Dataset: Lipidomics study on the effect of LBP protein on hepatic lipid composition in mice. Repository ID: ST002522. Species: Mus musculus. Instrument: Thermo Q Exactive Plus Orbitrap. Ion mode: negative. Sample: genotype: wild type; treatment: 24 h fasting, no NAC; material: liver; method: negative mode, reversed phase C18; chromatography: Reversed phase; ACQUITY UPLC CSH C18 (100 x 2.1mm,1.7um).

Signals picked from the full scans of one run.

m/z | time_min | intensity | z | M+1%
306.919 | 14.36 | 1.3e5 | - | -
211.133 | 14.36 | 1.2e5 | - | -
309.207 | 14.36 | 1.1e5 | - | -
733.645 | 14.38 | 1.3e6 | 1 | 55
520.910 | 14.38 | 2.9e5 | - | -
729.561 | 14.38 | 2.4e5 | - | -
400.909 | 14.38 | 1.8e5 | - | -
216.007 | 14.38 | 1.4e5 | - | -
468.896 | 14.38 | 1.4e5 | - | -
223.134 | 14.38 | 1.2e5 | - | -
776.541 | 14.40 | 3.5e5 | - | -
806.622 | 14.40 | 3.1e5 | - | -
301.222 | 14.40 | 2.8e5 | - | -
721.657 | 14.45 | 1.6e5 | - | -
988.776 | 14.45 | 1.5e5 | 1 | 64
783.526 | 14.45 | 1.2e5 | - | -
1038.786 | 14.45 | 1.0e5 | - | -
698.613 | 14.47 | 5.3e5 | 1 | 41
811.534 | 14.47 | 8.4e4 | - | -
767.541 | 14.50 | 4.4e5 | - | -
804.573 | 14.50 | 4.0e5 | 1 | 38
830.591 | 14.50 | 3.6e5 | 1 | 49
854.592 | 14.50 | 3.4e5 | 1 | 48
738.508 | 14.50 | 2.7e5 | 1 | 44
851.564 | 14.50 | 2.6e5 | 1 | 59
764.521 | 14.50 | 2.5e5 | 1 | 43
714.508 | 14.50 | 2.2e5 | 1 | 32
791.544 | 14.50 | 2.2e5 | 1 | 44
878.590 | 14.50 | 1.8e5 | 1 | 52
828.573 | 14.50 | 1.7e5 | - | -
857.673 | 14.50 | 1.5e5 | 1 | 61
885.551 | 14.50 | 1.1e5 | - | -
740.522 | 14.50 | 1.1e5 | - | -
832.664 | 14.50 | 9.0e4 | - | -
870.548 | 14.52 | 1.1e5 | - | -
1056.803 | 14.52 | 8.9e4 | 1 | 56
361.163 | 14.54 | 1.4e5 | - | -
794.622 | 14.57 | 6.8e5 | 1 | 54
367.906 | 14.57 | 2.2e5 | 1 | 18
435.894 | 14.57 | 1.0e5 | - | -
